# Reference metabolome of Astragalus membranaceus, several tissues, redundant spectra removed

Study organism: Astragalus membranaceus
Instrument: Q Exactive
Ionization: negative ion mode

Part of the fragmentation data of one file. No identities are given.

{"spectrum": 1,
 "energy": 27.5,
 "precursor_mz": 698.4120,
 "MZ": [59.0138, 61.9883, 63.9926, 638.4290, 698.4064],
 "ab": [3, 100, 4, 5, 3]}

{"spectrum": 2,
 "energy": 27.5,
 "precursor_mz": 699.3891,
 "MZ": [50.9186, 57.0638, 93.9212, 242.2305, 332.7919, 461.6919, 659.5791, 699.3867],
 "ab": [36, 39, 44, 42, 42, 47, 49, 100]}

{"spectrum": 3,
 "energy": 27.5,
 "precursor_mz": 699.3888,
 "MZ": [61.9883, 89.1153, 95.9293, 96.8947, 142.1289, 232.0184, 261.2344, 286.0007, 306.8651, 407.2094, 461.3054, 597.2691, 690.2999],
 "ab": [75, 72, 84, 73, 66, 84, 74, 93, 85, 72, 83, 100, 90]}

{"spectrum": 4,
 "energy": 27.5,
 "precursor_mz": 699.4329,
 "MZ": [59.0137, 61.9883, 71.0138, 89.0244, 101.0243, 161.0455, 165.1282, 183.1389, 227.1281, 253.0926, 253.2170, 463.2183, 699.4327],
 "ab": [4, 23, 3, 2, 3, 2, 8, 100, 6, 4, 5, 9, 63]}

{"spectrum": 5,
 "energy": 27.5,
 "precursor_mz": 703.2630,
 "MZ": [59.0138, 482.1603, 497.1866, 499.1983, 583.2217, 584.2270, 585.2313, 703.2631],
 "ab": [82, 4, 2, 2, 4, 2, 7, 100]}

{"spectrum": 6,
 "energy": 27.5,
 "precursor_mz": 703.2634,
 "MZ": [59.0138, 443.2087, 481.1902, 482.1579, 483.1684, 484.1762, 497.1853, 498.1906, 499.1970, 583.2216, 584.2305, 585.2361, 643.2454, 703.2636],
 "ab": [70, 2, 2, 5, 4, 2, 3, 2, 2, 3, 4, 9, 2, 100]}

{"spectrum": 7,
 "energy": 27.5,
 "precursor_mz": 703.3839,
 "MZ": [59.0138, 101.0246, 107.8793, 247.1338, 345.3222, 402.7050, 703.3844],
 "ab": [1, 1, 1, 1, 1, 1, 100]}

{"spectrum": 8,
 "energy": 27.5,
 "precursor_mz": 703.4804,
 "MZ": [59.0138, 61.9883, 277.2182, 309.2055, 380.0139, 432.6508, 658.8863],
 "ab": [100, 8, 8, 2, 2, 2, 2]}

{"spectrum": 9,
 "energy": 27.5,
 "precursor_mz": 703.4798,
 "MZ": [59.0138, 277.2177],
 "ab": [100, 14]}

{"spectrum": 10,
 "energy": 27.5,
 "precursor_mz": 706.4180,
 "MZ": [72.9304, 92.0176, 96.9600, 117.1340, 140.0804, 203.8095, 577.3594],
 "ab": [76, 79, 92, 85, 74, 77, 100]}

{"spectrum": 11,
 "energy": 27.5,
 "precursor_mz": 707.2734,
 "MZ": [59.0138, 71.0138, 164.2106, 467.8580, 707.2739],
 "ab": [28, 98, 2, 3, 100]}

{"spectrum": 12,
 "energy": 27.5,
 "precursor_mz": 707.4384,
 "MZ": [59.0138],
 "ab": [100]}

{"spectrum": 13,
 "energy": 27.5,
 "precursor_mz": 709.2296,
 "MZ": [59.0136, 61.9884, 98.1359, 156.8419, 277.2150, 316.7249, 482.1555, 520.0696, 532.3855, 550.9346, 581.7338, 709.2297],
 "ab": [2, 3, 2, 2, 2, 2, 3, 2, 2, 2, 2, 100]}

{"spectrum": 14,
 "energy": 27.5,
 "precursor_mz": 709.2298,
 "MZ": [134.0373, 137.0243, 149.0606, 178.0271, 193.0506, 441.1339, 471.1813, 515.1686],
 "ab": [51, 4, 19, 36, 100, 2, 17, 8]}

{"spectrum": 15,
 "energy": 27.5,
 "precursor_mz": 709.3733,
 "MZ": [59.0137, 78.9797, 286.1083, 611.0810, 709.3726],
 "ab": [7, 3, 4, 4, 100]}

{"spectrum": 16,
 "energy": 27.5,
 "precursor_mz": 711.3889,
 "MZ": [59.0138, 62.9449, 171.1028, 325.2020, 329.2322],
 "ab": [64, 39, 51, 100, 58]}

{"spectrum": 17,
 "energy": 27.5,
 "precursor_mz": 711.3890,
 "MZ": [58.0797, 61.9888, 131.1442, 133.1481, 186.9473, 280.1660, 345.7198, 461.0866, 711.3903],
 "ab": [1, 1, 2, 2, 2, 2, 2, 2, 100]}

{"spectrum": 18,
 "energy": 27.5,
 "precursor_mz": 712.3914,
 "MZ": [59.0138, 61.9883, 71.0138, 85.0295, 89.0246, 101.0245, 113.0245, 568.3428, 652.4110, 712.3856],
 "ab": [13, 100, 5, 2, 3, 3, 3, 2, 18, 8]}

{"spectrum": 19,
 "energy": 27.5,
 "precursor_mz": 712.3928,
 "MZ": [59.0138, 61.9883, 652.4061, 712.3973],
 "ab": [5, 100, 4, 5]}

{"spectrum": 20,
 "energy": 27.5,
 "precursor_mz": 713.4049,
 "MZ": [58.9865, 341.2531, 387.3130, 713.4044],
 "ab": [1, 1, 1, 100]}

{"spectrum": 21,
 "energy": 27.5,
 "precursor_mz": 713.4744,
 "MZ": [73.9302, 78.0437, 136.9491, 186.0287, 197.7932, 263.0784, 281.9046, 463.2497, 713.4742],
 "ab": [1, 1, 1, 1, 1, 1, 1, 1, 100]}

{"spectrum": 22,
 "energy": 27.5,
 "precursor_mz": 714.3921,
 "MZ": [61.9883, 714.3950],
 "ab": [100, 6]}

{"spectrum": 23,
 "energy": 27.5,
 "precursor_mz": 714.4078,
 "MZ": [59.0138, 61.9883, 654.4241],
 "ab": [10, 100, 7]}

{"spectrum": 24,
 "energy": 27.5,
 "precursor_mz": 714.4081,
 "MZ": [61.9883, 714.4096],
 "ab": [100, 6]}

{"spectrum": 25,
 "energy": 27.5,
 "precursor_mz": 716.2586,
 "MZ": [59.0139, 495.1557, 496.1636, 497.1720, 509.1721, 510.1786, 511.1812, 523.1824, 529.1630, 550.1779, 554.1683, 555.1727, 565.1973, 566.2056, 570.1996, 582.1990, 587.1677, 596.2124, 597.2244, 598.2307, 656.2356, 716.2581],
 "ab": [37, 31, 41, 11, 5, 24, 1, 1, 3, 1, 4, 4, 1, 3, 5, 4, 1, 2, 16, 11, 19, 100]}

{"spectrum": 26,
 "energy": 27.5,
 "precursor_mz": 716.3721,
 "MZ": [59.0139, 61.9883, 89.0246, 255.2337, 256.2358, 257.2398, 399.1431, 656.3848],
 "ab": [5, 100, 2, 3, 3, 2, 2, 3]}

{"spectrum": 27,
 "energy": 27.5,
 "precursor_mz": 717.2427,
 "MZ": [59.0138, 88.9980, 162.0283, 215.8520, 457.1875, 480.1459, 496.1410, 497.1471, 498.1559, 510.1554, 511.1612, 512.1696, 513.1765, 523.1589, 544.1653, 583.1836, 597.2001, 598.2122, 599.2148, 644.6611, 657.2214, 717.2427],
 "ab": [41, 1, 1, 1, 1, 1, 18, 5, 2, 7, 8, 2, 2, 2, 2, 1, 1, 2, 10, 1, 2, 100]}

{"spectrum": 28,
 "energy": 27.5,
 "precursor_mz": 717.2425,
 "MZ": [59.0138, 457.1904, 480.1462, 495.1666, 496.1398, 497.1461, 498.1568, 510.1555, 511.1629, 512.1732, 513.1776, 538.1491, 539.1904, 544.1602, 553.1765, 571.1887, 582.1767, 597.2012, 598.2089, 599.2158, 657.2183, 717.2428],
 "ab": [36, 2, 2, 3, 19, 9, 3, 7, 10, 6, 4, 2, 2, 3, 2, 1, 2, 5, 6, 11, 5, 100]}

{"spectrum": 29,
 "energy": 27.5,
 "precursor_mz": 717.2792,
 "MZ": [59.0138, 111.0412, 162.0845, 331.3628, 525.1807, 717.2795],
 "ab": [73, 2, 2, 2, 2, 100]}

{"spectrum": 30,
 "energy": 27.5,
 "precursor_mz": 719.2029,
 "MZ": [59.0138, 71.0138, 89.0242, 119.0348, 150.0418, 179.0559, 341.1068, 377.0861],
 "ab": [2, 2, 10, 5, 2, 7, 13, 100]}

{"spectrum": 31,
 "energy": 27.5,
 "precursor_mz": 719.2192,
 "MZ": [59.0138, 468.1809, 483.1678, 496.1799, 497.1840, 511.1604, 512.1367, 513.1424, 524.1694, 526.1508, 527.1589, 528.1653, 568.1611, 583.1854, 585.1636, 599.1777, 600.1895, 614.2003, 615.2144, 632.1798, 659.2036, 719.2252],
 "ab": [20, 15, 18, 53, 9, 30, 19, 34, 30, 21, 20, 41, 17, 45, 41, 48, 48, 52, 29, 40, 28, 100]}

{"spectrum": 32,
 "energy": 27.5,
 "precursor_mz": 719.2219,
 "MZ": [59.0139, 483.1682, 496.1779, 497.1865, 511.1536, 513.1428, 524.1708, 527.1564, 528.1656, 538.1904, 541.1738, 556.1926, 583.1823, 585.1632, 599.1804, 600.1874, 601.1934, 615.2129, 631.2056, 632.1790, 659.2000, 719.2216],
 "ab": [24, 21, 23, 25, 20, 49, 20, 17, 74, 12, 11, 12, 13, 45, 10, 70, 14, 26, 20, 39, 23, 100]}

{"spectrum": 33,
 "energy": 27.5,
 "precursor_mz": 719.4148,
 "MZ": [59.0138, 60.9415, 183.1382, 255.2330, 256.2372, 257.2403, 277.2169, 548.9795, 683.4502, 719.4212],
 "ab": [37, 2, 3, 5, 6, 4, 38, 3, 4, 100]}

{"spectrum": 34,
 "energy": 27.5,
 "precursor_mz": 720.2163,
 "MZ": [59.0138, 61.9883, 498.1490, 499.1443, 500.1520, 513.1614, 514.1630, 600.2081, 602.2243],
 "ab": [21, 100, 4, 9, 4, 4, 6, 4, 5]}

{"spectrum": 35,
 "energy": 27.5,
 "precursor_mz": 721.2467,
 "MZ": [85.0294, 119.0501, 129.0198, 163.0400, 191.0561, 193.0501, 209.0667, 355.1036],
 "ab": [7, 39, 4, 100, 7, 3, 31, 52]}

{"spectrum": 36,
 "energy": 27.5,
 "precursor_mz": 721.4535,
 "MZ": [59.0138, 721.4537],
 "ab": [100, 14]}

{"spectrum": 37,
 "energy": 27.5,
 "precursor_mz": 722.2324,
 "MZ": [59.0137, 61.9882, 467.2110, 469.2253, 470.2273, 496.1780, 497.1813, 512.1702, 514.1807, 515.1714, 523.2010, 528.1652, 536.1710, 554.1934, 555.1879, 558.1912, 585.1963, 630.2097, 659.2372, 662.2418],
 "ab": [11, 12, 2, 7, 2, 9, 4, 17, 3, 6, 3, 3, 9, 2, 19, 3, 3, 3, 100, 15]}

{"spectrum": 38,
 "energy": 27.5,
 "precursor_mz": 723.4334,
 "MZ": [59.0138],
 "ab": [100]}

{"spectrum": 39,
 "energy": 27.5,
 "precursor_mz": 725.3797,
 "MZ": [59.0139, 71.0137, 78.9860, 79.9574, 80.9651, 85.0292, 87.0086, 94.9808, 101.0243, 122.9759, 125.0242, 125.0971, 134.9759, 136.9916, 148.9914, 152.9867, 164.9863, 206.9966, 225.0075, 469.1406, 537.2739, 725.3803],
 "ab": [1, 4, 3, 4, 35, 1, 1, 11, 2, 1, 4, 2, 6, 1, 8, 6, 18, 4, 33, 6, 4, 100]}

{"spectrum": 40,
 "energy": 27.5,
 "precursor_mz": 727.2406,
 "MZ": [59.0137, 133.0295, 134.0373, 137.0241, 139.0402, 149.0606, 156.1010, 160.0167, 175.0402, 178.0271, 187.1949, 193.0506, 315.2136, 502.1151, 551.1959, 727.2400],
 "ab": [3, 3, 98, 6, 3, 29, 2, 10, 21, 44, 2, 100, 2, 3, 9, 87]}

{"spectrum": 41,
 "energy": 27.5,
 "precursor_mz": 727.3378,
 "MZ": [94.9809, 96.9601],
 "ab": [3, 100]}

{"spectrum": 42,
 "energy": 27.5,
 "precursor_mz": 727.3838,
 "MZ": [54.9543, 59.0137, 103.1096, 120.9672, 141.1402, 217.8455, 255.1526, 330.2984, 397.1395, 410.1810, 467.8329, 519.4985, 727.3858],
 "ab": [1, 1, 1, 1, 1, 1, 1, 1, 1, 1, 1, 1, 100]}

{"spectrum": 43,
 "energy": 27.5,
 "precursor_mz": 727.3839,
 "MZ": [59.0139, 78.0464, 423.1631, 691.3999, 727.3841],
 "ab": [1, 1, 1, 2, 100]}

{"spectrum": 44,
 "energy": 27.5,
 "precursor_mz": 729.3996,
 "MZ": [101.8936, 308.2147, 335.9930, 407.3362, 729.3997],
 "ab": [1, 1, 1, 1, 100]}

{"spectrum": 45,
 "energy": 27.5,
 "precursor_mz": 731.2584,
 "MZ": [59.0138, 116.9284, 496.1396, 510.1565, 511.1611, 521.1486, 539.1582, 553.1749, 597.1982, 598.2059, 625.1904, 671.2366, 731.2585],
 "ab": [50, 1, 4, 3, 1, 3, 10, 12, 8, 6, 1, 8, 100]}

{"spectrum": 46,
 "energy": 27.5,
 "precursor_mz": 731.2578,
 "MZ": [59.0138, 116.9284, 385.2494, 413.0048, 496.1378, 510.1527, 511.1646, 539.1581, 553.1740, 583.1900, 597.2032, 598.2070, 625.1969, 642.3922, 671.2413, 731.2584],
 "ab": [48, 1, 1, 1, 4, 1, 1, 11, 12, 1, 7, 2, 1, 1, 6, 100]}

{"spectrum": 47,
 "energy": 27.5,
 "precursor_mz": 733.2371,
 "MZ": [59.0138, 455.1740, 457.1893, 473.1835, 474.1562, 485.1833, 496.1373, 497.1486, 510.1525, 511.1570, 512.1349, 513.1446, 526.1505, 527.1586, 583.1835, 599.2026, 614.2028, 615.2138, 645.2186, 646.1912, 673.2140, 733.2384],
 "ab": [7, 17, 7, 22, 5, 5, 16, 2, 4, 7, 45, 2, 35, 13, 10, 10, 100, 10, 7, 5, 6, 27]}

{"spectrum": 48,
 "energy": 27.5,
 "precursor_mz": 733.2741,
 "MZ": [59.0139, 61.9884, 65.9703, 350.2169, 366.8851, 461.9737, 555.1906, 600.2206, 615.2443, 632.2167, 733.2758],
 "ab": [92, 6, 4, 4, 4, 5, 6, 7, 7, 5, 100]}

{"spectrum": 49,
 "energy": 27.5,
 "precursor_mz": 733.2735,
 "MZ": [59.0138, 441.1983, 498.1555, 512.1714, 600.2247, 733.2744],
 "ab": [75, 2, 6, 9, 30, 100]}

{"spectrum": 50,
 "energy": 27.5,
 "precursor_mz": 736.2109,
 "MZ": [61.9883, 458.1765, 473.1848, 475.1828, 476.1882, 499.1418, 512.1337, 513.1433, 514.1320, 515.1364, 527.1536, 528.1505, 529.1532, 530.1577, 586.1895, 614.2026, 615.2045, 616.2029, 617.2057, 618.2086, 676.2147, 736.2179],
 "ab": [100, 5, 4, 3, 6, 7, 6, 4, 7, 16, 3, 5, 10, 5, 6, 12, 4, 8, 42, 6, 4, 48]}

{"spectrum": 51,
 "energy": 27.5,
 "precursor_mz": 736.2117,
 "MZ": [61.9883, 455.1690, 458.1730, 476.1876, 496.1402, 499.1441, 512.1331, 513.1439, 514.1330, 515.1357, 526.1476, 528.1499, 529.1529, 530.1573, 586.1912, 614.2040, 615.2106, 616.2060, 617.2059, 618.2097, 676.2217, 736.2155],
 "ab": [100, 3, 3, 6, 3, 5, 7, 4, 5, 12, 5, 4, 9, 5, 3, 12, 4, 8, 40, 5, 4, 45]}

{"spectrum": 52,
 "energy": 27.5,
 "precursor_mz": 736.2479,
 "MZ": [59.0138, 60.0171, 61.9883, 501.1590, 602.2232, 603.2268],
 "ab": [36, 3, 100, 3, 4, 12]}

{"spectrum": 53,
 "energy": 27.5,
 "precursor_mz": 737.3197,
 "MZ": [59.0138, 79.9572, 94.9808, 169.0413, 227.0351, 255.0295, 256.0380, 283.0248, 284.0327, 293.2119, 298.0484, 299.0562, 545.1933, 737.3176],
 "ab": [14, 3, 41, 2, 2, 12, 2, 88, 29, 3, 64, 67, 2, 100]}

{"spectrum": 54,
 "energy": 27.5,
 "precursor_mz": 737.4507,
 "MZ": [59.0138, 71.0138, 89.0243, 101.0244, 277.2158, 278.2212, 397.1366, 398.1406, 399.1417, 677.4400, 737.4490],
 "ab": [100, 4, 4, 2, 3, 2, 2, 2, 2, 8, 8]}

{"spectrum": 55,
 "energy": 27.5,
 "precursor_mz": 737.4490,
 "MZ": [59.0138, 677.4300, 737.4495],
 "ab": [100, 3, 15]}

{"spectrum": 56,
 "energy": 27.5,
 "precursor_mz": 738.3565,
 "MZ": [61.9883, 399.1405],
 "ab": [100, 2]}

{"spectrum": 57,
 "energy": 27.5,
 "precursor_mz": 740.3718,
 "MZ": [59.0138, 61.9883, 279.2351, 280.2353, 399.1400, 680.3842],
 "ab": [5, 100, 2, 4, 2, 4]}

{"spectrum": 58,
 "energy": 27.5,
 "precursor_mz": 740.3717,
 "MZ": [59.0139, 61.9883, 279.2332, 280.2348, 399.1403, 400.1426, 680.3826],
 "ab": [6, 100, 3, 4, 4, 3, 3]}

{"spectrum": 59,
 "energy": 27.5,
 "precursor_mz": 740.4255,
 "MZ": [61.9883, 680.4375],
 "ab": [100, 2]}

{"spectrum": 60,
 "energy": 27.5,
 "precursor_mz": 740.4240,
 "MZ": [59.0138, 61.9883, 680.4380],
 "ab": [4, 100, 5]}
